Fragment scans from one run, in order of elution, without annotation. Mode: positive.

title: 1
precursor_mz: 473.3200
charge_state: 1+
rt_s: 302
mass_to_charge: [473.324, 431.278, 432.281, 452.317, 361.073]
rel_int: [100.0, 14.6, 11.9, 2.7, 2.6]

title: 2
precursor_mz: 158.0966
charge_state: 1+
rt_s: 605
mass_to_charge: [158.097, 90.977, 58.066]
rel_int: [100.0, 28.0, 4.7]

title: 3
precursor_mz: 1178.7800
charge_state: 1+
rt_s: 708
mass_to_charge: [226.952, 158.964, 90.977, 362.927, 876.382, 856.384, 498.900, 430.912, 468.444]
rel_int: [100.0, 32.6, 31.1, 9.1, 6.0, 5.9, 5.8, 5.2, 5.0]

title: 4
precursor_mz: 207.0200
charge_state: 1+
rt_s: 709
mass_to_charge: [115.964, 133.975, 184.002, 165.991, 116.972]
rel_int: [100.0, 29.4, 10.1, 6.7, 6.0]

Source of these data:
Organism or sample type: Mus musculus
Mass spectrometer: Q Exactive
Run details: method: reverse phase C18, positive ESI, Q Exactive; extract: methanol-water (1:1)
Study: ABX 3D Mouse Plates 1-16
